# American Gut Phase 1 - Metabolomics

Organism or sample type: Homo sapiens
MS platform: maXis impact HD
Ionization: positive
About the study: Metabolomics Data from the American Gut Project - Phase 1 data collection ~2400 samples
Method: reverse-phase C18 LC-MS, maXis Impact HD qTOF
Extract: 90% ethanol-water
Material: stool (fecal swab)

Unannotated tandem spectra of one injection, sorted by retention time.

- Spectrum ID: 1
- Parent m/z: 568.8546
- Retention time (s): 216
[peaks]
89.0593 : 74
133.0852 : 100
144.0779 : 16
177.1107 : 39
188.1035 : 18
199.1246 : 17
210.1158 : 15
221.1385 : 23
265.1665 : 14
567.3018 : 23

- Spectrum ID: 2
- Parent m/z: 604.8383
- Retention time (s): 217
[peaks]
89.0590 : 11
133.0849 : 14
144.0780 : 11
177.1134 : 10
232.1297 : 9
593.3442 : 21
593.8489 : 11
601.8600 : 30
602.3598 : 17
604.8394 : 100

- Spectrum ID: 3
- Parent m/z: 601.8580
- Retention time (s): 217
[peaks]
89.0585 : 47
133.0857 : 83
144.0766 : 22
177.1109 : 36
188.1010 : 37
221.1377 : 27
232.1304 : 30
593.3481 : 48
593.8491 : 27
601.8585 : 100

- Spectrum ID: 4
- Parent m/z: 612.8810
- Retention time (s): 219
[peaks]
87.0423 : 16
89.0588 : 83
133.0850 : 100
166.0907 : 22
177.1116 : 41
188.1026 : 15
210.1142 : 17
221.1366 : 26
611.3263 : 26
612.8807 : 17

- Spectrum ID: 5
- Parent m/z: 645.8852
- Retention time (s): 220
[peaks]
89.0583 : 40
133.0851 : 54
177.1108 : 26
254.1473 : 13
635.3913 : 13
637.3846 : 31
637.8683 : 21
643.4061 : 27
643.9091 : 20
645.8872 : 100

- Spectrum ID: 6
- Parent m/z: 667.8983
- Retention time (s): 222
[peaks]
89.0584 : 38
133.0848 : 48
177.1125 : 28
657.4128 : 19
659.3849 : 24
659.8854 : 20
660.3943 : 12
665.4203 : 25
665.9253 : 15
667.9009 : 100

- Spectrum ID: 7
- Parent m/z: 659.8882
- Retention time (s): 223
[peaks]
89.0578 : 57
133.0852 : 100
177.1120 : 50
210.1196 : 23
221.1367 : 31
232.1260 : 26
243.1546 : 28
656.9083 : 24
657.4015 : 25
659.8831 : 21

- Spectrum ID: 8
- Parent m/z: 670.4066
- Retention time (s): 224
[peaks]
89.0583 : 95
133.0847 : 99
155.0985 : 19
177.1133 : 100
199.1259 : 19
221.1383 : 72
243.1513 : 22
265.1613 : 22
667.8950 : 68
668.3956 : 27

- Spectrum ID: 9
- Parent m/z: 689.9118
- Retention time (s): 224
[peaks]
89.0590 : 37
133.0842 : 53
144.0753 : 15
177.1125 : 23
678.9156 : 21
681.4005 : 13
681.9049 : 14
687.4341 : 32
687.9332 : 30
689.9120 : 100

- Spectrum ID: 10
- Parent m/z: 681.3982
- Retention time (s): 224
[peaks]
89.0581 : 94
133.0855 : 100
177.1147 : 46
199.1282 : 26
221.1395 : 34
254.1405 : 22
283.1752 : 24
678.9271 : 25
679.4133 : 24
681.4008 : 24

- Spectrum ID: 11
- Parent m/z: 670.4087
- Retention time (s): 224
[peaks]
89.0581 : 64
124.0792 : 15
133.0848 : 100
166.0889 : 15
177.1121 : 29
199.1240 : 17
221.1400 : 26
243.1487 : 19
265.1620 : 21
667.8965 : 23

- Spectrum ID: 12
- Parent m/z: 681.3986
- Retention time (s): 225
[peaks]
87.0429 : 34
89.0595 : 70
90.0609 : 16
133.0866 : 100
177.1119 : 62
188.1034 : 16
208.1304 : 16
232.1297 : 14
677.8738 : 14
678.3688 : 17

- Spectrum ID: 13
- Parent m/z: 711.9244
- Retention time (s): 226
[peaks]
89.0607 : 18
133.0858 : 58
166.0887 : 12
177.1106 : 21
701.9310 : 16
703.4157 : 13
703.9164 : 22
704.4133 : 12
709.4543 : 32
711.9303 : 100

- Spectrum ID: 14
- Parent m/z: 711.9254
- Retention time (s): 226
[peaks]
87.0417 : 31
89.0602 : 77
133.0871 : 100
161.1167 : 17
177.1120 : 26
397.2438 : 16
700.9393 : 23
703.4107 : 24
709.9510 : 16
711.9276 : 51

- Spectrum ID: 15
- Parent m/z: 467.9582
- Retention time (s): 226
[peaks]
89.0586 : 100
124.0782 : 16
133.0850 : 50
144.0780 : 29
146.0902 : 23
155.0984 : 16
166.0910 : 30
177.1117 : 40
178.1182 : 16
221.1356 : 20

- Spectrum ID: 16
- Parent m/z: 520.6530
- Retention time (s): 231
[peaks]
87.0419 : 18
89.0581 : 84
102.0662 : 18
124.0796 : 32
133.0852 : 100
146.0934 : 22
155.0983 : 49
177.1107 : 53
199.1229 : 16
221.1385 : 28

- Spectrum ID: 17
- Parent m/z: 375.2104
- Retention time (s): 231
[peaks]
119.0904 : 6
121.0621 : 7
147.1218 : 6
219.1328 : 6
237.1487 : 12
255.1635 : 16
355.2600 : 14
356.2610 : 8
373.2711 : 9
375.2137 : 100

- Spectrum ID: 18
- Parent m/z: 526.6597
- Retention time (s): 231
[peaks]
87.0426 : 20
89.0587 : 59
124.0814 : 20
133.0847 : 100
144.0787 : 16
166.0890 : 28
175.0956 : 14
177.1103 : 50
199.1225 : 16
221.1372 : 34

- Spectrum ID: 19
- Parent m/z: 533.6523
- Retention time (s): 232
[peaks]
89.0586 : 96
102.0669 : 38
133.0850 : 80
155.1001 : 30
166.0896 : 25
177.1117 : 100
188.1051 : 25
199.1216 : 27
210.1143 : 34
221.1397 : 62

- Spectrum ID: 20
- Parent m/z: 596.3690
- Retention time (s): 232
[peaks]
177.1122 : 8
285.1597 : 13
343.1660 : 50
344.1719 : 100
345.1739 : 37
468.2439 : 9
469.2602 : 7
470.2668 : 10
593.3321 : 94
594.3353 : 38

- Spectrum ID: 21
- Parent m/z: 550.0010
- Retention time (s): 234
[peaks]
89.0589 : 40
102.0675 : 12
124.0797 : 15
133.0849 : 100
155.0975 : 24
168.1065 : 13
169.1126 : 8
177.1113 : 71
199.1237 : 14
221.1383 : 12

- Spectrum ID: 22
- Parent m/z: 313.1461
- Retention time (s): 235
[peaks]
107.0506 : 42
116.0641 : 21
171.0131 : 44
171.1177 : 26
185.0241 : 100
199.0413 : 24
261.1869 : 19
295.1380 : 55
297.2156 : 20
313.1465 : 30

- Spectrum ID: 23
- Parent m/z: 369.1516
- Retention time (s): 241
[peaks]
85.0294 : 13
123.0429 : 11
159.1157 : 9
167.1130 : 15
247.9351 : 18
309.1308 : 14
313.2233 : 13
349.2147 : 9
367.1319 : 11
369.1483 : 100

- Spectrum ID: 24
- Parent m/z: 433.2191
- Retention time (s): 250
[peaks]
136.0861 : 50
179.1040 : 74
324.2452 : 56
369.1548 : 67
379.1902 : 62
395.2910 : 58
411.1415 : 53
413.3076 : 91
415.2047 : 100
431.2934 : 56

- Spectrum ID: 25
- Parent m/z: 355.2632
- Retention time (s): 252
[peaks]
81.0680 : 26
95.0836 : 16
107.0843 : 15
133.0996 : 15
145.0984 : 28
147.1158 : 16
159.1169 : 19
161.1302 : 25
261.1873 : 16
355.2655 : 100

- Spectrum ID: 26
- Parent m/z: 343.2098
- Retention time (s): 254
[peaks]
141.0550 : 11
141.0862 : 12
145.0989 : 11
175.0981 : 10
185.0267 : 11
223.1767 : 12
310.1562 : 21
327.1566 : 29
331.0811 : 10
343.2073 : 100

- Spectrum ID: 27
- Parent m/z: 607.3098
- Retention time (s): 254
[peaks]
89.0583 : 25
148.0744 : 37
166.0852 : 100
291.1693 : 67
292.1717 : 11
293.1773 : 12
480.2162 : 25
605.3016 : 14
605.3566 : 20
607.3175 : 51

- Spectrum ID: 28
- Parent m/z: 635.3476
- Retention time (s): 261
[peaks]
204.1024 : 33
220.0971 : 32
222.1113 : 16
295.1526 : 17
301.1547 : 100
302.1599 : 26
327.1727 : 36
345.1815 : 71
367.1678 : 42
635.3536 : 16

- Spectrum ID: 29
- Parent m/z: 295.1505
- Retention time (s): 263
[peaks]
153.1274 : 5
182.9799 : 6
195.1362 : 5
213.1519 : 6
214.1030 : 5
235.1274 : 21
279.2366 : 5
283.0859 : 6
293.0860 : 5
295.1525 : 100

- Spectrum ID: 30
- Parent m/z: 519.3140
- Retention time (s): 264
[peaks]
133.0860 : 6
135.0828 : 8
195.7771 : 6
213.1581 : 6
258.1369 : 8
265.1400 : 6
413.2034 : 6
485.3211 : 7
517.3091 : 9
519.3162 : 100

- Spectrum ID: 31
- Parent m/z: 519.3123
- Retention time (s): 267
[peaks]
91.0592 : 6
103.0399 : 8
133.0659 : 7
143.0860 : 7
173.0739 : 7
201.1272 : 10
447.2941 : 18
517.2259 : 7
517.3035 : 10
519.3146 : 100

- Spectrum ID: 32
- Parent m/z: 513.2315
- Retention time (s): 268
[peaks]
89.0568 : 8
145.1030 : 11
191.1440 : 9
273.1457 : 9
274.1511 : 8
393.1891 : 10
435.2155 : 9
453.2082 : 11
511.2447 : 17
513.2291 : 100

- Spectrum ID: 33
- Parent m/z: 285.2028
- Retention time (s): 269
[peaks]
125.0959 : 8
133.1009 : 7
165.0993 : 8
165.1252 : 16
195.1121 : 7
209.1172 : 7
225.1490 : 7
240.2018 : 8
243.0770 : 10
285.2031 : 100

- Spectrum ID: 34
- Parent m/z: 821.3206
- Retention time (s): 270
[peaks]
89.0599 : 14
123.0424 : 11
317.3391 : 11
430.1213 : 11
484.2513 : 11
567.2395 : 12
777.3064 : 14
817.3578 : 19
818.3608 : 11
821.3243 : 100

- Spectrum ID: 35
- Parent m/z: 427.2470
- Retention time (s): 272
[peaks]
103.0435 : 7
139.1094 : 9
149.1241 : 8
227.1793 : 7
339.6540 : 7
355.2659 : 14
356.2638 : 9
378.6932 : 7
425.2126 : 19
427.2471 : 100

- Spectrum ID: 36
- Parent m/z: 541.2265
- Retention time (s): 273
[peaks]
138.0355 : 8
159.0965 : 8
211.0674 : 10
219.1377 : 19
295.6906 : 8
301.1471 : 14
319.1265 : 8
361.1653 : 9
539.2147 : 15
541.2267 : 100

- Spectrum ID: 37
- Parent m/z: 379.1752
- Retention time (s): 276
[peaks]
93.0670 : 22
121.0993 : 59
177.1268 : 51
185.0246 : 20
237.1501 : 53
301.1652 : 53
319.1499 : 67
321.1674 : 18
361.1810 : 19
379.1709 : 100

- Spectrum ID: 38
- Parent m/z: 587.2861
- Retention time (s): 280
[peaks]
89.0584 : 5
227.1196 : 6
240.1306 : 5
255.1452 : 5
256.1180 : 6
299.1375 : 63
300.1418 : 14
301.1505 : 6
585.2727 : 17
587.2883 : 100

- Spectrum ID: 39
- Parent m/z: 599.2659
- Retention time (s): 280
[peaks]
133.0839 : 17
137.0959 : 11
217.1582 : 12
265.1709 : 9
308.2063 : 12
479.2334 : 12
539.2525 : 12
540.2491 : 11
597.2622 : 18
599.2665 : 100

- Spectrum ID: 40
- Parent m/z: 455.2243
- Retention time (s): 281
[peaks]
87.0421 : 19
111.0802 : 10
235.1256 : 8
335.1784 : 16
393.1812 : 10
395.1989 : 17
453.1717 : 33
453.2127 : 12
453.2427 : 13
455.2255 : 100

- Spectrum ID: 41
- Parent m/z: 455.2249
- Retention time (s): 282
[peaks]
87.0422 : 17
133.1006 : 11
335.1939 : 9
393.1626 : 10
393.2332 : 10
395.2092 : 14
431.1750 : 17
453.2058 : 43
453.2476 : 15
455.2253 : 100

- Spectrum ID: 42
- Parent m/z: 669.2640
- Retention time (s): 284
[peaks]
129.0723 : 13
169.1001 : 22
227.1402 : 17
490.2036 : 12
549.2322 : 16
609.2508 : 30
610.2427 : 14
611.2689 : 11
667.2452 : 12
669.2704 : 100

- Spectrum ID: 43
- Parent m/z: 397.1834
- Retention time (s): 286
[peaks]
85.0638 : 11
137.0572 : 18
277.1620 : 15
313.0850 : 12
337.1616 : 17
343.2223 : 16
380.3255 : 12
395.1675 : 60
395.2232 : 12
397.1856 : 100

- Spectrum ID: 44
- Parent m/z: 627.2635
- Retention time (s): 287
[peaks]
230.9198 : 9
245.1540 : 9
319.1815 : 9
331.9557 : 14
567.2474 : 12
623.0250 : 11
623.9378 : 10
624.0319 : 100
625.2441 : 27
627.2605 : 44

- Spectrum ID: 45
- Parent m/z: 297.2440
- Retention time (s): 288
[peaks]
81.0710 : 100
85.0646 : 67
91.0547 : 59
109.0978 : 89
197.1605 : 59
223.1647 : 65
270.1411 : 61
276.1727 : 67
279.2187 : 78
295.1529 : 67

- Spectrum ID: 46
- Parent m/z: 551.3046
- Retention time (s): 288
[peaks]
119.0899 : 6
175.1476 : 9
217.1604 : 6
233.1588 : 7
291.1822 : 6
359.2037 : 7
407.3316 : 8
509.7147 : 6
549.2729 : 6
551.3059 : 100

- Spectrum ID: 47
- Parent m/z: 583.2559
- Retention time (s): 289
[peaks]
209.1097 : 7
217.0959 : 7
251.1212 : 8
297.1230 : 72
299.1434 : 12
385.8950 : 6
535.3395 : 6
563.1235 : 6
576.2960 : 7
583.2485 : 100

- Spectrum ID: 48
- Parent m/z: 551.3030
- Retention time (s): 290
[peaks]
125.0957 : 10
133.0839 : 11
189.1590 : 12
408.3394 : 11
453.3359 : 14
493.2491 : 13
548.3228 : 17
549.2576 : 14
549.3195 : 11
551.2985 : 100

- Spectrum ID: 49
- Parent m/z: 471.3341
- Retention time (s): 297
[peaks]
89.0569 : 2
133.0831 : 4
171.1378 : 100
172.1411 : 7
177.1116 : 2
453.3084 : 14
454.3112 : 5
469.2040 : 11
471.3345 : 6

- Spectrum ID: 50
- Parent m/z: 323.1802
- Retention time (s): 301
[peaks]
81.0673 : 13
123.1155 : 65
124.1193 : 23
205.1179 : 4
243.1542 : 6
244.1603 : 7
263.1594 : 12
265.1395 : 39
321.1650 : 7
323.1844 : 100

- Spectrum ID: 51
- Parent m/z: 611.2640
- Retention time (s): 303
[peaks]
89.0608 : 7
131.0670 : 9
189.1171 : 10
229.1593 : 10
491.2223 : 15
551.2497 : 27
552.2545 : 9
608.3742 : 7
609.3691 : 7
611.2708 : 100

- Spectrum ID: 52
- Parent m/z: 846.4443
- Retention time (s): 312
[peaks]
119.0843 : 59
120.0862 : 9
135.0804 : 20
281.1385 : 16
415.2109 : 100
416.2139 : 29
432.2401 : 30
433.2444 : 11
434.2458 : 5
437.1944 : 29

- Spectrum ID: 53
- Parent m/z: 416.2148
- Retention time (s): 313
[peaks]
119.0849 : 100
120.0880 : 12
133.0633 : 3
135.0793 : 14
136.0826 : 3
416.2153 : 3

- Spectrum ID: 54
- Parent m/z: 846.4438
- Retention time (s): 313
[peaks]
119.0837 : 50
135.0804 : 28
195.1363 : 7
281.1415 : 12
415.2102 : 100
416.2129 : 17
432.2356 : 45
437.1971 : 19
763.5112 : 6
843.3633 : 12

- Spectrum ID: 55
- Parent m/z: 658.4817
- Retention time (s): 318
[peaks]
99.0818 : 9
115.0735 : 27
117.0893 : 100
175.1330 : 52
176.1322 : 12
233.1744 : 32
291.2156 : 19
349.2558 : 11
655.3261 : 13
656.3380 : 9

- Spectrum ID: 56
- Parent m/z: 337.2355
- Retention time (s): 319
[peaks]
95.0838 : 8
119.0861 : 8
144.0963 : 7
169.1793 : 7
214.1008 : 8
271.1843 : 7
277.1783 : 12
321.3066 : 8
335.2513 : 11
337.2341 : 100

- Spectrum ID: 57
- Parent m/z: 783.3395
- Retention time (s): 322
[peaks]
117.0675 : 8
134.0888 : 11
275.1217 : 7
281.1874 : 13
355.2546 : 7
723.3052 : 18
724.3204 : 22
725.3279 : 13
781.4399 : 8
783.3438 : 100

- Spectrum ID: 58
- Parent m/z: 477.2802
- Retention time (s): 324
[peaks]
175.1473 : 19
216.0629 : 13
261.2189 : 10
304.2643 : 18
335.2570 : 100
336.2628 : 22
337.2623 : 9
415.2283 : 14
458.2693 : 30
477.2800 : 37

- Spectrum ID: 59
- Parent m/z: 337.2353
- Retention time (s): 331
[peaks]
81.0695 : 9
97.0634 : 6
135.1167 : 13
137.0845 : 6
186.0578 : 8
211.0434 : 7
237.8903 : 5
335.2550 : 5
335.2797 : 6
337.2328 : 100

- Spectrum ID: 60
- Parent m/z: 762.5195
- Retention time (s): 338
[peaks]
89.0588 : 9
118.0839 : 10
133.0867 : 15
195.1131 : 5
199.1685 : 100
200.1735 : 13
325.2115 : 5
745.4873 : 7
746.4965 : 5
762.5258 : 67

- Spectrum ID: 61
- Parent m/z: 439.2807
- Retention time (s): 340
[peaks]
131.0897 : 11
195.1814 : 12
249.1842 : 9
319.1842 : 20
319.2192 : 10
352.2380 : 12
377.2305 : 20
379.2082 : 56
437.2542 : 82
439.2752 : 100

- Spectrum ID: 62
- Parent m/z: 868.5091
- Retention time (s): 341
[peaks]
104.1057 : 21
133.0850 : 5
483.2514 : 34
484.2548 : 4
542.3198 : 100
543.3226 : 22
544.3246 : 4
698.3281 : 4
865.3934 : 5
865.4326 : 5

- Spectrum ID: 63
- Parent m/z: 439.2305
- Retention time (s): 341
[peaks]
81.0680 : 3
107.0862 : 3
121.0985 : 3
177.1633 : 14
259.1663 : 3
319.1880 : 17
377.2248 : 4
379.2105 : 26
437.2516 : 20
439.2315 : 100

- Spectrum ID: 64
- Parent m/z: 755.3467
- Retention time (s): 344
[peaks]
455.2418 : 7
513.2937 : 6
515.2607 : 6
575.2909 : 7
635.3094 : 11
693.3516 : 19
695.3303 : 30
696.3304 : 10
753.3669 : 50
755.3487 : 100

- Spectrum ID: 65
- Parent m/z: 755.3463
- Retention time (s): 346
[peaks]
131.0854 : 9
455.2463 : 10
573.2968 : 9
575.2849 : 11
633.3279 : 14
635.3074 : 8
693.3436 : 12
695.3264 : 19
753.3636 : 76
755.3491 : 100

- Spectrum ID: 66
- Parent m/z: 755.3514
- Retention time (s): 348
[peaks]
253.1959 : 8
254.1983 : 8
453.2667 : 7
573.3129 : 8
693.3387 : 18
694.3447 : 10
695.3236 : 12
753.3657 : 100
753.4915 : 17
755.3550 : 69

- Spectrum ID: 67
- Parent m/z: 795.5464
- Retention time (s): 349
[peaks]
133.0867 : 3
145.1015 : 2
313.2736 : 10
314.2825 : 3
454.2948 : 14
455.2881 : 3
791.5848 : 2
792.5638 : 5
793.4694 : 2
795.5475 : 100

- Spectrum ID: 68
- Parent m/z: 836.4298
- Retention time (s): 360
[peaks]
119.0860 : 35
279.2109 : 79
280.2155 : 49
339.2302 : 93
399.2530 : 77
599.3124 : 35
759.3772 : 100
779.3847 : 47
781.3670 : 81
836.4349 : 77

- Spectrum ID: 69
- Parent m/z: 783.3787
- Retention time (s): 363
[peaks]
145.1021 : 7
483.2794 : 11
543.2903 : 8
661.3629 : 8
663.3339 : 8
721.3839 : 13
723.3604 : 23
779.4103 : 8
781.4012 : 68
783.3795 : 100

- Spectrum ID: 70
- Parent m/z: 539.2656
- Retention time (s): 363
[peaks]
421.2041 : 7
423.2231 : 4
437.1958 : 5
439.2493 : 6
451.2104 : 10
477.2429 : 5
509.2494 : 4
511.2726 : 7
537.2675 : 15
539.2659 : 100

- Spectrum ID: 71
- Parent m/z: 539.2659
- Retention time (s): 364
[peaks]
133.0974 : 3
417.2298 : 4
438.2407 : 3
439.2478 : 4
451.2145 : 5
452.2142 : 3
511.2724 : 4
537.2663 : 10
537.3379 : 3
539.2660 : 100

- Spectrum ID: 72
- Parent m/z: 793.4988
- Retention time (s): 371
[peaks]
87.0428 : 10
89.0592 : 28
133.0851 : 40
177.1119 : 29
221.1385 : 18
247.2055 : 11
265.1654 : 12
291.2314 : 16
790.9980 : 100
791.5015 : 89

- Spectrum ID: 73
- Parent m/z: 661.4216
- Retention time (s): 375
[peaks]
89.0586 : 19
133.0855 : 23
177.1128 : 19
227.2006 : 100
228.2044 : 19
641.4477 : 13
658.4752 : 46
658.9183 : 22
659.4219 : 16
659.4766 : 19

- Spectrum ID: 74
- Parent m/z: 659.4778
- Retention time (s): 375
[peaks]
89.0584 : 12
133.0851 : 13
177.1117 : 7
221.1373 : 4
227.2003 : 100
228.2041 : 16
247.2050 : 3
291.2328 : 4
641.4478 : 11
659.4785 : 16

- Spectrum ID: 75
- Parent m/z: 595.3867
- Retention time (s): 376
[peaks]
89.0587 : 11
133.0850 : 14
177.1121 : 10
199.1249 : 4
221.1382 : 4
227.2005 : 100
228.2038 : 11
291.2325 : 3
592.8788 : 5
593.3763 : 3

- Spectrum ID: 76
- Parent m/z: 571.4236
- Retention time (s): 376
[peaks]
89.0588 : 7
133.0852 : 12
177.1124 : 6
199.1235 : 3
221.1384 : 3
227.2003 : 100
228.2035 : 16
553.3943 : 24
554.3977 : 7
571.4244 : 13

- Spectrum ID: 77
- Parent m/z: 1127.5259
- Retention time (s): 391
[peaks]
827.4169 : 5
887.4437 : 10
888.4442 : 8
947.4481 : 5
1007.4949 : 14
1067.4921 : 12
1067.5339 : 9
1123.5729 : 5
1125.5430 : 25
1127.5302 : 100

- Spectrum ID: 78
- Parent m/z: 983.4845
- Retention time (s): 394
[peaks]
623.3542 : 5
683.3770 : 7
743.3997 : 9
803.4283 : 12
863.4341 : 9
864.4452 : 5
921.4815 : 6
923.4730 : 11
981.5031 : 29
983.4866 : 100

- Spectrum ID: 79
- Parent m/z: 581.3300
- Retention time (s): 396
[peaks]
133.0847 : 5
401.2652 : 11
459.3015 : 5
461.2910 : 16
462.2923 : 9
521.3102 : 27
522.3116 : 8
578.3326 : 4
579.3554 : 29
581.3316 : 100

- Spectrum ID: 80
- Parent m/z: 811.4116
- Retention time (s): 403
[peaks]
89.0583 : 8
147.1173 : 13
571.3244 : 13
689.3792 : 8
691.3686 : 8
749.4008 : 11
751.3880 : 19
807.4915 : 8
809.4335 : 78
811.4119 : 100

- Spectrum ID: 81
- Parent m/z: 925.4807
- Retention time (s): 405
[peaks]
625.3569 : 8
685.3914 : 12
745.4290 : 10
805.4379 : 15
863.4770 : 8
865.4692 : 17
866.4617 : 11
921.4953 : 10
923.5020 : 49
925.4840 : 100

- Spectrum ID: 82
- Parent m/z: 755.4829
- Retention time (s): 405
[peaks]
157.1229 : 5
453.2997 : 8
513.3216 : 10
573.3396 : 7
633.3600 : 11
634.3636 : 5
693.3808 : 18
694.3845 : 8
752.4277 : 8
753.4042 : 100

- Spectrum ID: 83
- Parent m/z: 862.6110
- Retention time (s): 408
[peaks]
87.0442 : 3
89.0590 : 10
133.0867 : 11
175.1160 : 3
177.1120 : 8
255.2312 : 100
256.2342 : 17
257.2368 : 2
845.6003 : 3
862.6097 : 52

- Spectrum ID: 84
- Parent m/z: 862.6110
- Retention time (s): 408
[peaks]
89.0596 : 11
133.0839 : 9
177.1085 : 9
255.2320 : 100
256.2359 : 13
299.2568 : 5
846.5875 : 3
858.5121 : 4
859.5118 : 3
862.6132 : 52

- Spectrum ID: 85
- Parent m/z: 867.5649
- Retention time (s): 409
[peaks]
89.0601 : 3
133.0848 : 5
221.1373 : 3
255.2311 : 13
256.2375 : 7
863.6118 : 6
864.5364 : 2
864.6344 : 3
865.4905 : 3
867.5675 : 100

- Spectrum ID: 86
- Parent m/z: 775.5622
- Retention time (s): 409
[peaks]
87.0418 : 3
89.0583 : 5
133.0848 : 9
177.1116 : 4
255.2314 : 100
256.2350 : 22
257.2374 : 5
757.5322 : 7
775.5635 : 23

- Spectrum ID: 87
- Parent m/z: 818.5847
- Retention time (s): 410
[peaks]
89.0589 : 10
133.0868 : 12
177.1105 : 5
255.2315 : 100
256.2365 : 18
395.3317 : 6
397.3054 : 4
697.4144 : 6
757.4371 : 9
818.5872 : 60

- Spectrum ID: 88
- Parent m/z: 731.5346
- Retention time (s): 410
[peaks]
89.0587 : 7
133.0851 : 7
177.1127 : 4
255.2325 : 100
256.2359 : 13
507.2766 : 2
611.3745 : 2
713.5079 : 5
714.5155 : 3
731.5350 : 18

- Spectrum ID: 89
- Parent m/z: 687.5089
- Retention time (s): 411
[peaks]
89.0590 : 4
133.0852 : 7
177.1092 : 3
255.2316 : 100
256.2352 : 20
669.4771 : 8
670.4882 : 3
687.5085 : 17

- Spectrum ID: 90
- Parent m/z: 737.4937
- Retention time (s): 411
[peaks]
735.4870 : 100
737.4933 : 10

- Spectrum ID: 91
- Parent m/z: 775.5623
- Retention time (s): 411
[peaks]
89.0584 : 9
133.0858 : 19
159.1130 : 4
177.1110 : 8
255.2314 : 100
256.2345 : 19
551.2988 : 4
757.5302 : 8
758.5405 : 4
775.5612 : 22

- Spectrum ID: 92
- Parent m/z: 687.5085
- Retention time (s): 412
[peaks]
89.0586 : 8
133.0856 : 7
177.1125 : 4
255.2315 : 100
256.2359 : 17
463.2509 : 2
669.4768 : 15
670.4825 : 7
687.5090 : 35

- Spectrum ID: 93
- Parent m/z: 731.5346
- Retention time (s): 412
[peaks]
89.0585 : 6
133.0851 : 8
177.1118 : 7
255.2315 : 100
256.2346 : 17
311.2732 : 4
551.3616 : 2
671.3960 : 2
713.5014 : 8
731.5352 : 19

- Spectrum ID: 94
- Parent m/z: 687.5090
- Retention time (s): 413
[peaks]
89.0585 : 6
133.0848 : 6
177.1113 : 4
255.2318 : 100
256.2360 : 15
257.2392 : 2
463.2505 : 3
669.4795 : 17
670.4812 : 6
687.5078 : 32

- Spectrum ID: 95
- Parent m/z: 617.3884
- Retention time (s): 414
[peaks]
243.9385 : 10
245.9372 : 16
287.9442 : 15
289.9437 : 13
331.9522 : 10
393.9713 : 15
475.9927 : 12
477.9861 : 13
540.0082 : 28
617.3898 : 100

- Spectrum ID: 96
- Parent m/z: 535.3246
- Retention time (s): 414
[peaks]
81.0694 : 3
117.0887 : 2
133.0838 : 5
177.1137 : 6
255.2319 : 100
256.2338 : 20
311.2892 : 2
532.3844 : 3
533.3686 : 4
535.3252 : 76

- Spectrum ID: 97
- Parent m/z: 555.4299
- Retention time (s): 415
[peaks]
89.0586 : 3
133.0844 : 4
255.2315 : 100
256.2355 : 18
257.2364 : 2
537.4002 : 26
538.4051 : 9
553.3349 : 6
555.4292 : 9

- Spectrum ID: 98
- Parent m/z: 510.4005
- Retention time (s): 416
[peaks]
89.0597 : 3
255.2325 : 100
256.2339 : 19
493.3776 : 16
494.3705 : 4
507.2913 : 3
508.2963 : 3
510.4005 : 9

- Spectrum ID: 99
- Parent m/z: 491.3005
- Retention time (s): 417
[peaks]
89.0563 : 2
121.0999 : 2
233.2215 : 3
255.2319 : 100
256.2351 : 12
375.2519 : 3
491.2981 : 29

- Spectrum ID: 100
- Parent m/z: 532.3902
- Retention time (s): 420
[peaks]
115.0739 : 13
117.0897 : 100
146.1119 : 12
175.1312 : 51
204.1588 : 8
233.1779 : 23
349.2837 : 9
371.1971 : 19
387.2019 : 9
529.3445 : 15

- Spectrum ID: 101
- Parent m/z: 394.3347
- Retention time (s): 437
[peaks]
86.0950 : 43
87.0984 : 3
109.0990 : 3
132.1020 : 100
133.1047 : 4
135.1181 : 2
263.2344 : 4
348.3278 : 9
376.3229 : 4
394.3313 : 29

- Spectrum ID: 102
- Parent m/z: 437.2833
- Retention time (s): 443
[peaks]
95.0834 : 7
98.9829 : 29
123.1147 : 4
133.0850 : 4
176.0919 : 4
283.2578 : 5
284.2697 : 5
377.2740 : 15
435.3144 : 10
437.2876 : 100

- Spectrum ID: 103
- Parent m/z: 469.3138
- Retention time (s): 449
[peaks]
89.0629 : 2
123.1171 : 2
133.0834 : 2
135.1130 : 2
260.7130 : 3
349.3121 : 4
436.3593 : 2
466.5316 : 3
467.5416 : 3
469.3143 : 100

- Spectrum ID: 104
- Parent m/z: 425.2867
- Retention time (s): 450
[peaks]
113.0573 : 6
121.0302 : 8
185.0593 : 6
264.2701 : 38
265.2731 : 17
282.2755 : 7
306.2881 : 6
307.2793 : 10
324.2955 : 9
425.2896 : 100

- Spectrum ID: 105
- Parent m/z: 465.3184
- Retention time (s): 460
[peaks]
166.0899 : 9
182.1062 : 7
199.1743 : 7
205.1092 : 9
223.0575 : 7
241.1636 : 9
405.2965 : 15
421.2501 : 7
458.9198 : 9
465.3214 : 100

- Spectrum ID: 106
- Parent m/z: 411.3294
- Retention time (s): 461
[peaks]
83.0841 : 6
97.0995 : 7
173.0947 : 33
175.1108 : 7
189.0948 : 5
191.1072 : 41
192.1076 : 11
393.3157 : 21
395.3239 : 6
411.3234 : 100

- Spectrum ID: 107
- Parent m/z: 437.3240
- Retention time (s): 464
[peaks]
85.1019 : 2
98.9831 : 31
109.0963 : 2
161.1337 : 3
235.2503 : 2
254.1428 : 2
267.1724 : 3
422.3271 : 2
435.3062 : 3
437.3249 : 100

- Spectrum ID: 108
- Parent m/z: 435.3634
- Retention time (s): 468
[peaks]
98.9822 : 100
116.9967 : 15
140.0845 : 11
151.0742 : 27
152.0827 : 17
179.0065 : 9
179.9968 : 9
195.1235 : 10
415.3535 : 20
416.3601 : 13

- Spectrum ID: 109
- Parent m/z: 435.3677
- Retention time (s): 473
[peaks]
87.0440 : 11
98.9826 : 100
116.9926 : 13
117.9993 : 4
202.1704 : 4
213.0069 : 3
228.2034 : 4
229.0059 : 3
307.1495 : 3
433.3573 : 4

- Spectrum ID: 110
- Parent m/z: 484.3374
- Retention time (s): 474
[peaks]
163.1480 : 32
173.1526 : 95
175.1297 : 23
231.1911 : 23
311.2949 : 100
429.2866 : 23
464.4136 : 23
481.3463 : 44
482.2735 : 24
482.3899 : 31

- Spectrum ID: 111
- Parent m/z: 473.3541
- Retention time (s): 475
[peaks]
89.0606 : 16
99.0785 : 16
115.1124 : 21
117.0880 : 30
133.0836 : 31
175.1340 : 13
221.1462 : 22
233.1774 : 12
311.2941 : 100
312.2993 : 30

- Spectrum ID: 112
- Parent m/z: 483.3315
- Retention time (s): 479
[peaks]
81.0303 : 6
87.0431 : 6
93.0677 : 6
151.1428 : 7
214.1364 : 6
221.1381 : 6
285.2769 : 6
362.3434 : 6
481.3525 : 24
483.3276 : 100

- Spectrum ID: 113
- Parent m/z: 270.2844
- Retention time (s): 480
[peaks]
121.1043 : 100
149.1306 : 75
151.1039 : 66
211.1102 : 56
254.0506 : 69

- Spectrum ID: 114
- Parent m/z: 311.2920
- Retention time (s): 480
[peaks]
81.0743 : 5
88.0767 : 4
95.0823 : 5
137.0986 : 5
215.1759 : 6
223.2039 : 4
309.0668 : 4
309.2770 : 13
309.3251 : 4
311.2932 : 100

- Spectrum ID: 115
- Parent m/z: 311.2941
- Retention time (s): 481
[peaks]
87.0423 : 5
88.0757 : 8
164.0645 : 9
173.1298 : 3
249.2593 : 3
256.0840 : 3
298.9252 : 4
311.2963 : 100

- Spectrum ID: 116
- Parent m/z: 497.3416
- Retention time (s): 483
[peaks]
81.0615 : 7
91.0512 : 8
98.9824 : 21
173.0195 : 9
311.2931 : 8
317.3143 : 13
318.3312 : 8
363.8379 : 8
405.1422 : 8
497.3382 : 100

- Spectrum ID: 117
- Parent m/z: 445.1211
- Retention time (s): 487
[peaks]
165.0900 : 100
166.0973 : 20
195.1232 : 28
225.0418 : 17
225.0612 : 16
359.0288 : 70
360.0238 : 21
427.3602 : 39
429.0718 : 27
443.3392 : 23

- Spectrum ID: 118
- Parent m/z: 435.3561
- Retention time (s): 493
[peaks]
98.9832 : 100
116.9935 : 11
171.1182 : 4
213.0095 : 4
214.9827 : 4
267.1708 : 11
283.2579 : 3
313.3199 : 4
403.7589 : 4
433.2885 : 5
